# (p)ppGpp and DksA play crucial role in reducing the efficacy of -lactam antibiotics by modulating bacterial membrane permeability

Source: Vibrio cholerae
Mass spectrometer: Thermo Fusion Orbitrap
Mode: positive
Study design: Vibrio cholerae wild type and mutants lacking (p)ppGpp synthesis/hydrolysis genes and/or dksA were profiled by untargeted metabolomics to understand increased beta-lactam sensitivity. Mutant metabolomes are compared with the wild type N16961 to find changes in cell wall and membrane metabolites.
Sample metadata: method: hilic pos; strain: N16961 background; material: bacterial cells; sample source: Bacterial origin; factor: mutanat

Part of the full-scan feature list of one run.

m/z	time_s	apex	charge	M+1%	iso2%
256.899	389	2.0e4	-	-	-
582.695	389	1.7e4	-	-	-
664.698	389	1.5e4	-	-	-
296.853	389	1.4e4	-	-	-
360.978	389	1.3e4	-	-	-
550.747	389	1.0e4	-	-	-
530.763	389	9.0e3	-	-	-
648.724	389	8.4e3	-	-	-
292.818	389	7.8e3	-	-	-
306.243	389	6.0e3	-	-	-
522.157	389	6.0e3	-	-	-
237.979	389	5.6e3	-	-	-
158.081	389	5.5e3	-	-	-
568.719	389	5.3e3	-	-	-
377.263	389	4.7e3	-	-	-
430.788	391	4.8e4	-	-	-
358.101	391	4.7e4	1	12	-
446.762	391	4.0e4	-	-	-
176.894	391	3.3e4	-	-	-
273.242	391	2.3e4	-	-	-
468.743	391	2.2e4	-	-	-
465.051	391	1.8e4	-	-	-
342.127	391	1.2e4	-	-	-
494.034	391	1.0e4	-	-	-
432.786	391	1.0e4	-	-	-
702.653	391	9.7e3	-	-	-
151.097	391	7.4e3	-	-	-
263.249	391	6.1e3	-	-	-
584.693	391	6.1e3	-	-	-
98.975	391	5.0e3	-	-	-
264.090	392	3.0e4	-	-	-
244.202	392	2.4e4	-	-	-
566.721	392	2.1e4	-	-	-
414.814	392	1.9e4	-	-	-
375.224	392	1.6e4	-	-	-
448.760	392	1.4e4	-	-	-
484.717	392	1.1e4	-	-	-
452.769	392	1.1e4	-	-	-
316.837	392	9.5e3	-	-	-
137.133	392	9.5e3	-	-	-
352.814	392	7.7e3	-	-	-
400.941	392	7.0e3	-	-	-
160.920	392	6.7e3	-	-	-
718.627	392	5.9e3	-	-	-
232.901	392	5.2e3	-	-	-
217.168	394	5.7e4	1	9	-
254.127	394	4.1e4	-	-	-
386.759	394	1.1e4	-	-	-
682.240	394	9.5e3	-	-	-
246.080	394	8.4e3	-	-	-
504.720	394	5.8e3	-	-	-
116.082	394	5.8e3	-	-	-
174.087	394	5.6e3	-	-	-
470.742	394	5.6e3	-	-	-
544.674	394	5.6e3	-	-	-
686.679	394	5.4e3	-	-	-
244.166	396	5.0e4	-	-	-
332.811	396	2.0e4	-	-	-
384.761	396	1.5e4	-	-	-
422.717	396	1.4e4	-	-	-
416.915	396	1.3e4	-	-	-
164.128	396	1.1e4	-	-	-
254.161	396	1.1e4	-	-	-
408.741	396	1.1e4	-	-	-
390.769	396	9.2e3	-	-	-
392.767	396	6.4e3	-	-	-
116.017	396	6.3e3	-	-	-
480.676	396	5.8e3	-	-	-
255.243	396	5.7e3	-	-	-
503.949	396	5.4e3	-	-	-
454.871	396	5.3e3	-	-	-
498.647	396	5.0e3	-	-	-
558.650	396	4.6e3	-	-	-
196.878	398	6.3e4	-	-	-
143.118	398	6.0e4	-	-	-
129.102	398	2.7e4	-	-	-
130.098	398	2.4e4	-	-	-
214.850	398	2.4e4	-	-	-
127.123	398	2.2e4	-	-	-
224.116	398	2.0e4	-	-	-
368.787	398	2.0e4	-	-	-
187.157	398	1.9e4	-	-	-
180.904	398	1.8e4	-	-	-
406.743	398	1.7e4	-	-	-
389.240	398	1.1e4	-	-	-
198.876	398	1.1e4	-	-	-
260.053	398	1.0e4	-	-	-
272.808	398	9.6e3	-	-	-
542.676	398	8.4e3	-	-	-
137.071	398	7.5e3	-	-	-
309.227	398	6.7e3	-	-	-
101.096	398	6.0e3	-	-	-
386.741	398	5.2e3	-	-	-
370.785	400	1.1e4	-	-	-
424.715	400	9.5e3	-	-	-
84.081	400	8.7e3	-	-	-
200.175	400	8.2e3	-	-	-
276.253	400	6.9e3	-	-	-
464.702	400	6.3e3	-	-	-
275.848	400	5.1e3	-	-	-
684.203	400	5.0e3	-	-	-
487.166	401	3.2e4	-	-	-
679.065	401	2.8e4	-	-	-
325.113	401	2.5e4	-	-	-
202.155	401	2.5e4	-	-	-
505.176	401	2.1e4	-	-	-
617.065	401	2.1e4	-	-	-
663.092	401	1.7e4	-	-	-
308.784	401	1.0e4	-	-	-
241.031	401	8.7e3	-	-	-
136.105	401	7.5e3	-	-	-
334.809	401	6.2e3	-	-	-
213.207	401	5.8e3	-	-	-
298.009	401	4.9e3	-	-	-
139.075	401	4.7e3	-	-	-
235.190	401	4.7e3	-	-	-
203.223	403	6.9e4	1	12	-
169.074	403	6.5e4	-	-	-
215.223	403	4.0e4	1	14	-
527.158	403	3.3e4	-	-	-
420.319	403	1.5e4	-	-	-
72.045	403	1.3e4	-	-	-
276.155	403	1.1e4	-	-	-
115.088	403	1.0e4	-	-	-
652.150	403	9.8e3	-	-	-
199.206	403	8.2e3	-	-	-
100.112	403	6.8e3	-	-	-
289.237	403	6.3e3	-	-	-
282.279	403	5.9e3	-	-	-
195.123	403	4.7e3	-	-	-
153.100	405	4.0e4	-	-	-
131.518	405	3.0e4	-	-	-
668.124	405	2.6e4	-	-	-
131.100	405	2.3e4	-	-	-
161.129	405	1.0e4	-	-	-
706.080	405	9.3e3	-	-	-
420.673	405	8.8e3	-	-	-
144.102	405	7.8e3	-	-	-
482.673	405	7.4e3	-	-	-
104.992	405	7.0e3	-	-	-
168.150	405	6.6e3	-	-	-
133.086	405	6.0e3	-	-	-
284.295	405	5.5e3	-	-	-
347.193	407	2.1e4	-	-	-
346.740	407	1.4e4	-	-	-
199.169	407	1.1e4	-	-	-
146.165	407	7.7e3	-	-	-
520.629	407	7.2e3	-	-	-
370.767	407	5.0e3	-	-	-
190.155	408	2.6e4	-	-	-
210.170	408	2.1e4	-	-	-
344.743	408	1.7e4	-	-	-
360.717	408	1.3e4	-	-	-
288.782	408	1.2e4	-	-	-
306.787	408	1.1e4	-	-	-
188.139	408	8.0e3	-	-	-
145.108	408	7.8e3	-	-	-
436.647	408	7.2e3	-	-	-
338.688	408	5.4e3	-	-	-
402.702	408	5.3e3	-	-	-
427.378	408	5.3e3	-	-	-
355.012	408	4.7e3	-	-	-
286.784	410	2.2e4	-	-	-
371.316	410	1.8e4	1	23	-
233.150	410	1.8e4	-	-	-
275.046	410	1.5e4	-	-	-
254.837	410	8.8e3	-	-	-
292.793	410	8.5e3	-	-	-
99.117	410	8.4e3	-	-	-
330.766	410	7.9e3	-	-	-
324.759	410	7.7e3	-	-	-
328.769	410	6.6e3	-	-	-
404.699	410	6.5e3	-	-	-
336.691	410	6.0e3	-	-	-
444.699	410	5.6e3	-	-	-
237.090	412	7.0e4	-	-	-
163.133	412	4.0e4	-	-	-
144.928	412	1.8e4	-	-	-
215.175	412	1.4e4	-	-	-
253.085	412	1.3e4	-	-	-
148.657	412	1.2e4	-	-	-
280.097	412	1.1e4	-	-	-
205.086	412	8.3e3	-	-	-
313.002	412	7.9e3	-	-	-
384.696	412	7.5e3	-	-	-
115.075	412	7.4e3	-	-	-
290.269	412	7.1e3	-	-	-
85.076	412	6.8e3	-	-	-
116.053	412	6.5e3	-	-	-
228.818	412	6.4e3	-	-	-
118.094	412	6.1e3	-	-	-
180.159	412	5.6e3	-	-	-
300.753	412	5.6e3	-	-	-
297.310	412	4.8e3	-	-	-
294.790	412	4.6e3	-	-	-
289.274	414	2.2e4	-	-	-
131.082	414	1.2e4	-	-	-
96.922	414	1.2e4	-	-	-
139.148	414	1.0e4	-	-	-
172.144	414	9.2e3	-	-	-
382.699	414	8.2e3	-	-	-
322.761	414	8.2e3	-	-	-
283.225	414	8.0e3	-	-	-
139.050	414	7.4e3	-	-	-
142.086	414	5.5e3	-	-	-
123.092	414	5.2e3	-	-	-
408.723	414	5.1e3	-	-	-
99.081	414	5.1e3	-	-	-
176.093	414	4.9e3	-	-	-
128.071	415	6.6e4	-	-	-
689.211	415	6.2e4	1	26	-
103.075	415	5.0e4	-	-	-
779.118	415	4.5e4	-	-	-
649.219	415	2.6e4	-	-	-
841.118	415	2.4e4	-	-	-
270.810	415	2.2e4	-	-	-
763.144	415	2.0e4	-	-	-
229.059	415	1.7e4	-	-	-
781.115	415	1.6e4	-	-	-
267.014	415	1.3e4	-	-	-
71.086	415	1.0e4	-	-	-
251.040	415	8.6e3	-	-	-
217.107	415	7.8e3	-	-	-
306.300	415	7.4e3	-	-	-
368.722	415	6.8e3	-	-	-
805.142	415	6.7e3	-	-	-
215.125	415	6.6e3	-	-	-
170.096	415	6.2e3	-	-	-
256.264	415	5.9e3	-	-	-
98.919	415	5.7e3	-	-	-
388.342	415	5.6e3	-	-	-
322.714	415	4.6e3	-	-	-
121.086	417	6.9e4	-	-	-
419.316	417	5.0e4	-	-	-
279.159	417	4.6e4	1	18	-
85.101	417	1.7e4	-	-	-
304.248	417	1.6e4	-	-	-
445.120	417	1.2e4	-	-	-
141.164	417	1.1e4	-	-	-
297.217	417	1.1e4	-	-	-
186.828	417	8.9e3	-	-	-
178.036	417	8.7e3	-	-	-
282.222	417	8.5e3	-	-	-
260.761	417	8.0e3	-	-	-
292.220	417	7.7e3	-	-	-
293.175	417	7.4e3	-	-	-
544.656	417	6.7e3	-	-	-
348.759	417	5.9e3	-	-	-
139.915	417	5.0e3	-	-	-
149.023	419	1.9e4	-	-	-
308.766	419	1.8e4	-	-	-
234.834	419	1.7e4	-	-	-
247.227	419	1.4e4	-	-	-
310.764	419	1.3e4	-	-	-
362.714	419	1.1e4	-	-	-
287.222	419	1.1e4	-	-	-
226.821	419	9.5e3	-	-	-
262.758	419	9.1e3	-	-	-
337.314	419	7.9e3	-	-	-
341.815	419	7.5e3	-	-	-
225.196	419	7.5e3	-	-	-
356.772	419	7.0e3	-	-	-
364.733	419	6.6e3	-	-	-
684.203	419	5.7e3	-	-	-
324.740	421	2.5e4	-	-	-
326.738	421	2.1e4	-	-	-
290.800	421	1.8e4	-	-	-
242.795	421	1.7e4	-	-	-
169.037	421	1.6e4	-	-	-
400.671	421	1.5e4	-	-	-
244.792	421	1.4e4	-	-	-
424.697	421	1.3e4	-	-	-
372.746	421	1.3e4	-	-	-
259.227	421	1.2e4	-	-	-
391.284	421	1.0e4	-	-	-
398.673	421	1.0e4	-	-	-
562.627	421	7.7e3	-	-	-
334.790	421	6.6e3	-	-	-
250.808	423	6.2e4	-	-	-
306.774	423	5.4e4	-	-	-
638.701	423	4.7e4	-	-	-
350.764	423	4.1e4	-	-	-
388.720	423	3.8e4	-	-	-
450.720	423	3.6e4	-	-	-
612.677	423	3.1e4	-	-	-
550.677	423	3.0e4	-	-	-
676.657	423	3.0e4	-	-	-
390.718	423	3.0e4	-	-	-
308.772	423	2.8e4	-	-	-
478.742	423	2.6e4	-	-	-
352.762	423	2.2e4	-	-	-
252.806	423	2.1e4	-	-	-
289.141	423	2.0e4	-	-	-
586.654	423	1.3e4	-	-	-
196.952	423	7.1e3	-	-	-
276.832	424	7.1e4	-	-	-
316.786	424	6.1e4	-	-	-
476.744	424	5.3e4	-	-	-
414.744	424	3.9e4	-	-	-
234.840	424	3.6e4	-	-	-
114.894	424	3.4e4	-	-	-
414.762	424	3.3e4	-	-	-
674.677	424	3.2e4	-	-	-
378.786	424	3.1e4	-	-	-
674.696	424	3.0e4	-	-	-
483.076	424	2.8e4	-	-	-
636.722	424	2.8e4	-	-	-
610.697	424	2.7e4	-	-	-
370.754	424	2.7e4	-	-	-
574.721	424	2.4e4	-	-	-
294.929	424	2.4e4	-	-	-
168.862	424	2.3e4	-	-	-
414.215	424	2.3e4	-	-	-
278.830	424	2.2e4	-	-	-
536.765	424	1.9e4	-	-	-
404.751	424	1.8e4	-	-	-
810.609	424	1.7e4	-	-	-
512.721	424	1.6e4	-	-	-
338.832	424	1.6e4	-	-	-
357.240	424	1.3e4	-	-	-
180.872	426	7.0e4	-	-	-
570.763	426	6.6e4	-	-	-
474.784	426	6.4e4	-	-	-
348.785	426	6.2e4	-	-	-
474.765	426	6.1e4	-	-	-
376.807	426	5.0e4	-	-	-
608.719	426	4.8e4	-	-	-
672.717	426	4.7e4	-	-	-
634.742	426	4.4e4	-	-	-
322.875	426	4.0e4	-	-	-
446.762	426	3.9e4	-	-	-
534.804	426	3.9e4	-	-	-
672.698	426	3.8e4	-	-	-
278.866	426	3.8e4	-	-	-
534.786	426	3.5e4	-	-	-
336.853	426	3.4e4	-	-	-
430.794	426	3.3e4	-	-	-
572.742	426	3.2e4	-	-	-
770.675	426	3.0e4	-	-	-
434.830	426	3.0e4	-	-	-
610.717	426	2.7e4	-	-	-
448.759	426	2.5e4	-	-	-
476.763	426	2.3e4	-	-	-
772.674	426	2.1e4	-	-	-
210.873	426	2.0e4	-	-	-
512.739	426	1.7e4	-	-	-
574.740	426	1.7e4	-	-	-
536.784	426	1.6e4	-	-	-
392.906	426	1.5e4	-	-	-
316.803	426	1.4e4	-	-	-
334.815	426	1.3e4	-	-	-
614.808	428	6.6e4	-	-	-
276.850	428	6.4e4	-	-	-
388.861	428	6.0e4	-	-	-
140.936	428	5.9e4	-	-	-
124.923	428	5.9e4	-	-	-
266.839	428	5.7e4	-	-	-
304.863	428	5.6e4	-	-	-
271.131	428	5.3e4	-	-	-
231.099	428	5.3e4	-	-	-
432.851	428	5.0e4	-	-	-
376.826	428	4.9e4	-	-	-
294.880	428	4.6e4	-	-	-
194.905	428	4.4e4	-	-	-
138.919	428	3.9e4	-	-	-
350.783	428	3.4e4	-	-	-
726.781	428	3.2e4	-	-	-
360.812	428	3.1e4	-	-	-
462.793	428	2.9e4	-	-	-
268.837	428	2.6e4	-	-	-
510.742	428	2.5e4	-	-	-
408.806	428	2.1e4	-	-	-
364.816	428	9.1e3	-	-	-
358.854	430	6.3e4	-	-	-
456.830	430	6.0e4	-	-	-
298.814	430	5.9e4	-	-	-
470.864	430	5.4e4	-	-	-
612.831	430	5.4e4	-	-	-
516.966	433	6.2e4	-	-	-
438.916	433	4.7e4	-	-	-
505.954	435	7.0e4	-	-	-
750.898	435	6.9e4	-	-	-
164.930	435	6.6e4	-	-	-
646.913	435	6.4e4	-	-	-
734.923	435	6.0e4	-	-	-
542.928	435	5.5e4	-	-	-
668.894	435	5.1e4	-	-	-
624.931	435	5.1e4	-	-	-
492.908	435	5.0e4	-	-	-
520.919	435	4.8e4	-	-	-
602.922	435	4.8e4	-	-	-
246.933	435	4.1e4	-	-	-
142.948	435	4.1e4	-	-	-
706.933	435	3.8e4	-	-	-
162.951	435	3.0e4	-	-	-
832.900	437	6.8e4	-	-	-
656.914	437	6.7e4	-	-	-
810.918	437	6.7e4	-	-	-
707.949	437	5.8e4	-	-	-
820.920	437	5.8e4	-	-	-
